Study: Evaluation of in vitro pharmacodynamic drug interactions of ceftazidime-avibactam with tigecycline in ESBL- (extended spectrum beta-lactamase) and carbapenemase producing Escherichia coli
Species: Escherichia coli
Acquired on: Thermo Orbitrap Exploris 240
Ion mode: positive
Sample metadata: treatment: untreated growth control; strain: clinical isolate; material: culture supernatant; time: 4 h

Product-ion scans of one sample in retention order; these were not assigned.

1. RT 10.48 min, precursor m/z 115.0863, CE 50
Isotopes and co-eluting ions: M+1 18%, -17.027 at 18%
strong (>30%): 70.0650
medium (5-30%): 115.0866

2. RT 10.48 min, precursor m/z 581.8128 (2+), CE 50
strong (>30%): 143.0816 228.4121
medium (5-30%): 127.0865 132.5477 138.3982 171.0764 171.3389 224.4287 555.2972 612.3091 686.9716 740.5051 817.3557

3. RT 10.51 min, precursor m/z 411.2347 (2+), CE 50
strong (>30%): 228.4173
medium (5-30%): 127.0866 187.1080

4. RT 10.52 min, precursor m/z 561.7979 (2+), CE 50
strong (>30%): 228.4093
medium (5-30%): 127.0865 130.0500 130.4540 143.1183 155.0817 155.7953 157.1172 166.9714 196.6854 228.4399 249.0728 1056.9579

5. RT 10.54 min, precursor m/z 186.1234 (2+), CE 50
strong (>30%): 70.0649
medium (5-30%): 60.0555 72.0807 116.0701 175.1188 228.4077 228.4390 274.1878
weak (<5%): 55.0543

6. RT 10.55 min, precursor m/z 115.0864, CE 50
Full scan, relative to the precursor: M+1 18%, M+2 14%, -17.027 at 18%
strong (>30%): 70.0650
medium (5-30%): 115.0866

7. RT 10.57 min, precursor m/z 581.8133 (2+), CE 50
strong (>30%): 171.0765 228.4075 612.3118
medium (5-30%): 127.0867 143.0826 143.1183 155.0811 183.1487 205.8503 228.4388 254.2232 282.3611 992.5052 1019.2487

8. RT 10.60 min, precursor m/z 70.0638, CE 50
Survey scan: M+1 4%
strong (>30%): 70.0650
weak (<5%): 43.0541 68.0494

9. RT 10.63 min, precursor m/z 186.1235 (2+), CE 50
strong (>30%): 70.0650
medium (5-30%): 72.0806 175.1188 274.1866
weak (<5%): 60.0555 116.0703

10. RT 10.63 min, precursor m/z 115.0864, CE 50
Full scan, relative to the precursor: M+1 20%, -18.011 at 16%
strong (>30%): 70.0650
medium (5-30%): 115.0868

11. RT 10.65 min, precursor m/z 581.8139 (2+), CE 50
strong (>30%): 228.4043 228.4366
medium (5-30%): 123.8098 132.7165 143.0816 166.7806 228.7880 612.3069

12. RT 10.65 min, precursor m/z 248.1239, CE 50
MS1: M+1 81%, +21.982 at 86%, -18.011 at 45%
strong (>30%): 70.0654 74.0604 107.7246 111.8482 115.7582 228.4127

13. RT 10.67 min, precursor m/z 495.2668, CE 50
strong (>30%): 70.0649 86.0965 95.0604 109.0758 119.0608 136.0866 147.0553 164.0827 175.1192 295.7663 495.2678

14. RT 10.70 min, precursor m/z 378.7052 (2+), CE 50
strong (>30%): 228.4067 228.4387
medium (5-30%): 84.0808 110.0714 113.4381 129.1025 141.9027 303.6425 357.4361 434.2116

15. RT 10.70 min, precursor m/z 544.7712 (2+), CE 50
strong (>30%): 120.0809 228.4020 228.4346
medium (5-30%): 139.4218 205.3559 444.2529

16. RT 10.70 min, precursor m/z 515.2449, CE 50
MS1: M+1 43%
strong (>30%): 70.0649 127.0866
medium (5-30%): 86.0602 94.1325

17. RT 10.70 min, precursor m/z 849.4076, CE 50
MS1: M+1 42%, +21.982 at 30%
strong (>30%): 96.0818 127.0865 143.0813 187.1077 383.6853 454.2292 721.3564
medium (5-30%): 168.0984

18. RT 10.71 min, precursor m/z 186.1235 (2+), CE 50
strong (>30%): 70.0650
medium (5-30%): 72.0806 175.1188 274.1873
weak (<5%): 60.0555 116.0705 158.0921

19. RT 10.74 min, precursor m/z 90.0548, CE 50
strong (>30%): 44.0494
medium (5-30%): 90.0549

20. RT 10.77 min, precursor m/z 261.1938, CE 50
strong (>30%): 84.0806 85.0839
weak (<5%): 56.0494

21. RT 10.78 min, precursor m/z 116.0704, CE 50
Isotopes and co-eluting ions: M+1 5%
strong (>30%): 70.0650
medium (5-30%): 116.0704

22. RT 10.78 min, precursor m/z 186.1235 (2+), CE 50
strong (>30%): 70.0650
medium (5-30%): 72.0807 175.1189 274.1872
weak (<5%): 60.0555 116.0703

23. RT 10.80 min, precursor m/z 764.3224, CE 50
strong (>30%): 228.4228
medium (5-30%): 89.0240 123.0835

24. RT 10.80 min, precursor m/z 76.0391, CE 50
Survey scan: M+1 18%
strong (>30%): 42.0433 43.6942 52.4448 58.0651 59.0676 76.0393

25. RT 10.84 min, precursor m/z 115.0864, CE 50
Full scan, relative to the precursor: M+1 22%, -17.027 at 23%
strong (>30%): 70.0650
medium (5-30%): 115.0866

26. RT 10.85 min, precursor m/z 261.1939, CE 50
strong (>30%): 84.0807 85.0839

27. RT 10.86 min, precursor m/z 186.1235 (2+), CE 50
strong (>30%): 70.0650
medium (5-30%): 60.0555 72.0807 175.1189 274.1873

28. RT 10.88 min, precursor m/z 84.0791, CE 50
strong (>30%): 56.0494
medium (5-30%): 41.0385 84.0806

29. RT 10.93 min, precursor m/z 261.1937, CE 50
strong (>30%): 84.0807 85.0839
weak (<5%): 244.1734

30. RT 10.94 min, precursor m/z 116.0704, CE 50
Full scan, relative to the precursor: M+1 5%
strong (>30%): 70.0650
medium (5-30%): 116.0705
